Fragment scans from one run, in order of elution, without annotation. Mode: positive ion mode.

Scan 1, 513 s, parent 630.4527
117.095:251 175.135:226 226.954:467 313.202:210 331.212:261 389.253:298 390.271:166 425.383:177 447.300:446 448.309:284 450.757:166 493.327:156 505.334:160 563.383:343 593.411:169 621.426:267 626.921:729 627.437:999 627.928:485 628.401:251 628.451:841 628.533:253

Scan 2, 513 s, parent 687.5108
226.953:33 349.187:166 573.404:36 683.916:31 684.432:60 684.474:45 684.520:53 685.453:197 685.492:250 687.510:999

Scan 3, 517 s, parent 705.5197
89.061:18 184.075:140 226.954:136 542.452:35 702.446:19 702.528:45 703.504:131 703.596:17 703.966:17 705.520:999

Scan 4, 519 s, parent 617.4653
204.973:17 245.939:17 269.939:16 274.932:17 287.953:24 289.947:31 290.934:18 311.954:24 317.177:49 331.960:55 333.949:15 349.971:23 351.966:49 353.962:24 371.974:16 373.967:19 391.976:16 393.974:113 395.964:27 411.986:17 413.980:85 414.966:18 415.976:76 455.995:65 457.988:33 475.999:145 477.995:191 494.009:28 540.013:559 557.955:18 558.022:177 614.472:44 615.450:115 615.744:17 615.891:16 617.469:999

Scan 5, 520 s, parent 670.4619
125.098:22 184.073:23 226.950:23 227.135:18 494.777:23 622.033:42 667.475:57 667.520:113 667.968:40 668.405:34 668.459:83 668.533:81 668.933:31 670.465:999

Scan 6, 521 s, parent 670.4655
99.081:11 117.091:13 158.967:8 175.132:12 184.078:11 313.203:8 494.276:8 505.346:10 622.029:11 667.401:22 667.462:40 667.514:42 667.893:17 667.948:16 668.433:15 668.469:20 668.529:22 668.765:13 668.961:14 670.465:999

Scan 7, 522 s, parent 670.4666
117.092:11 157.104:7 175.136:10 226.955:7 447.299:8 505.343:13 622.033:20 666.936:5 667.465:33 667.524:34 667.902:6 667.963:11 668.468:18 668.525:10 668.957:6 670.465:999

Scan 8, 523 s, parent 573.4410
133.103:20 252.884:21 570.452:60 571.380:123 571.426:106 571.713:26 573.441:999

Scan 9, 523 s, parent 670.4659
117.093:8 175.137:11 186.127:10 233.178:6 313.197:7 331.221:5 407.217:6 447.300:10 505.336:8 563.386:9 622.042:14 634.936:6 666.964:7 667.463:18 667.517:12 667.909:8 667.966:6 668.453:15 668.534:12 670.466:999

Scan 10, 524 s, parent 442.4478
95.084:22 133.103:23 135.117:24 149.134:28 163.151:18 184.897:25 203.187:17 423.330:18 426.344:27 439.417:58 440.416:24 442.446:999

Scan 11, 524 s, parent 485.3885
483.362:16 485.388:999

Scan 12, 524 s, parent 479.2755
462.419:119 463.421:54 476.313:71 477.333:68 477.359:103 479.275:999

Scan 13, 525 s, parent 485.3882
90.978:41 423.333:33 437.344:27 482.428:24 483.350:71 485.386:999

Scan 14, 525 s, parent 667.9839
117.093:521 133.089:206 184.080:197 226.954:410 447.297:175 494.284:230 494.498:191 505.339:265 524.508:754 525.519:237 563.386:177 621.417:199 622.040:999 664.462:629 664.937:223 665.400:223 665.460:979 665.491:966 666.457:508

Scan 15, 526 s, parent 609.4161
158.968:44 200.957:75 252.886:40 261.135:70 606.408:98 606.495:51 606.547:39 607.366:115 607.413:214 607.471:158 607.903:37 609.417:999

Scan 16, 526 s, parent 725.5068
117.093:41 226.950:38 252.879:36 320.867:54 409.268:42 438.790:32 447.293:35 563.397:38 621.422:47 703.478:37 722.421:38 722.482:78 722.527:81 723.484:141 723.519:163 723.985:33 725.506:999

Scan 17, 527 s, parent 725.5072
184.079:62 226.955:42 351.233:53 361.275:48 388.857:72 438.291:46 496.843:45 525.363:63 563.383:56 585.420:54 722.484:90 722.551:76 723.418:41 723.511:192 725.507:999

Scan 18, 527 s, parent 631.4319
158.963:62 226.954:250 321.248:47 622.417:47 627.920:65 628.451:71 628.533:101 629.446:219 629.526:64 629.919:61 631.430:999

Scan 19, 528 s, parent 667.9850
184.071:149 186.130:176 226.958:291 267.218:151 387.235:151 459.338:158 524.512:439 598.403:145 622.037:712 633.447:156 664.471:542 664.935:343 665.107:383 665.459:697 665.500:999 665.619:164 666.432:419

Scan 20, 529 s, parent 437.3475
81.071:11 95.084:13 121.105:15 135.116:12 173.135:22 177.167:11 184.891:26 189.165:10 191.179:9 227.149:10 287.239:12 419.345:20 437.347:999

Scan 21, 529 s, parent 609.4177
89.061:59 184.894:65 226.955:52 252.880:64 261.134:193 283.275:47 425.349:48 606.423:105 606.556:79 607.428:172 607.482:157 609.417:999

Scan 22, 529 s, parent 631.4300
90.977:69 158.967:63 226.954:281 628.450:119 628.536:59 628.926:47 629.462:400 629.556:69 631.429:999

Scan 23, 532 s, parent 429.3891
86.099:42 90.978:59 121.103:36 128.110:35 136.116:70 148.114:127 153.137:31 158.966:62 165.094:85 166.096:28 184.891:39 195.152:55 207.151:156 208.153:35 226.958:29 317.263:35 370.351:347 371.355:90 372.364:26 387.374:123 388.383:43 427.359:33 429.391:999

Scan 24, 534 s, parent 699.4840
117.093:12 158.967:16 175.134:10 177.119:7 184.075:11 226.955:49 311.292:7 313.201:7 349.187:17 362.934:9 389.258:13 401.229:11 447.304:14 448.304:7 505.350:9 563.385:9 674.124:6 696.464:30 696.965:15 697.469:71 697.602:9 697.973:42 699.486:999

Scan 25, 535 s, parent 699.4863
117.094:15 157.125:5 158.966:8 175.136:12 184.076:11 186.131:6 226.953:32 233.180:9 311.295:5 331.201:6 349.186:12 389.254:9 447.304:11 505.337:11 563.381:8 621.420:7 696.460:16 696.586:5 696.960:14 697.347:5 697.471:28 697.542:10 697.975:21 699.485:999

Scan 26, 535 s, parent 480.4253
184.894:33 462.318:22 462.416:999 463.417:336 464.417:65 477.343:52 478.439:22 480.426:567

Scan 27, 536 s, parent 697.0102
117.093:332 157.106:110 175.136:260 186.128:194 197.160:100 226.957:144 233.181:107 349.181:147 371.245:85 389.252:92 438.221:90 447.299:210 505.351:335 506.349:124 563.384:127 621.418:128 664.943:87 676.567:94 693.348:86 693.466:999 694.465:759 694.585:408 695.424:154 695.480:382

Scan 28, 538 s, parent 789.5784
184.075:62 226.954:57 415.288:23 437.236:36 603.540:34 605.558:115 606.561:37 786.545:46 787.553:91 789.574:999

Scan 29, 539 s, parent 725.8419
117.094:23 184.075:15 226.954:19 252.878:19 320.867:31 351.230:20 388.853:16 389.259:15 409.272:29 438.299:16 447.298:19 467.315:22 468.324:14 496.337:35 496.834:19 505.338:18 525.351:23 563.385:17 612.424:14 679.468:36 722.475:23 722.530:29 722.800:34 723.129:18 723.495:65 725.841:999

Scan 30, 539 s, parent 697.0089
117.092:277 157.104:506 158.969:157 175.128:320 211.095:177 215.149:171 226.955:474 233.176:227 349.190:356 389.254:255 401.226:199 429.285:177 447.294:464 505.348:259 563.381:209 662.464:175 693.464:999 694.461:953 694.583:617 695.471:703

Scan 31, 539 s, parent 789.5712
123.117:37 128.956:34 158.966:35 184.076:143 216.927:35 226.956:85 437.240:44 603.544:64 605.557:183 606.557:65 786.568:93 787.564:87 789.573:999

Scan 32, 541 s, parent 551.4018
209.081:52 211.099:65 267.121:74 341.313:51 412.373:50 536.504:52 548.363:39 548.438:74 548.488:50 548.539:62 549.382:320 549.526:86 551.397:999

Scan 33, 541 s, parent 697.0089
197.159:302 205.083:233 218.925:230 226.954:691 401.246:293 447.297:293 506.347:245 563.379:452 662.461:236 693.469:652 693.792:242 694.429:239 694.481:491 694.589:999

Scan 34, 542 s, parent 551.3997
209.081:30 211.096:65 341.311:58 548.438:36 548.501:28 549.381:415 549.489:24 551.398:999

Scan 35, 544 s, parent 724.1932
157.128:371 184.077:396 216.929:348 233.179:364 371.250:427 389.261:679 409.273:344 447.289:751 467.329:511 467.818:599 496.342:711 505.339:527 506.346:448 525.364:316 563.366:331 583.398:316 599.440:515 621.419:575 679.457:495 698.466:312 721.496:999 722.508:755

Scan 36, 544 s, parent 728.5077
599.432:26 724.977:49 725.507:902 725.731:31 725.841:999 725.979:37 726.175:796 726.511:339 726.843:125 728.506:423

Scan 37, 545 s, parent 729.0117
599.435:21 725.509:579 725.841:999 725.973:26 726.174:627 726.510:335 726.841:125 727.182:35 729.009:476

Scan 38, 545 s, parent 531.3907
90.979:35 149.135:38 158.965:94 184.893:37 489.343:42 528.421:37 529.361:58 529.514:51 531.392:999

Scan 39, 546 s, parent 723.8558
117.094:438 186.127:633 226.954:355 313.207:418 331.213:452 380.251:372 389.254:475 409.267:372 409.773:326 438.298:590 438.797:556 447.295:592 467.318:567 467.811:306 496.328:461 505.344:338 525.354:409 525.853:321 554.382:398 554.879:544 563.373:444 621.420:398 679.474:595 720.478:633 720.970:306 721.473:999 721.521:853

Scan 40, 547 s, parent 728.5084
117.091:15 389.252:14 447.294:21 724.970:21 725.508:585 725.842:668 725.990:23 726.102:25 726.177:456 726.511:224 726.846:89 728.507:999

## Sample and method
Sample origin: Homo sapiens
Instrument: impact
Method: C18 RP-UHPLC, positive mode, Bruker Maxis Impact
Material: Urine
Project: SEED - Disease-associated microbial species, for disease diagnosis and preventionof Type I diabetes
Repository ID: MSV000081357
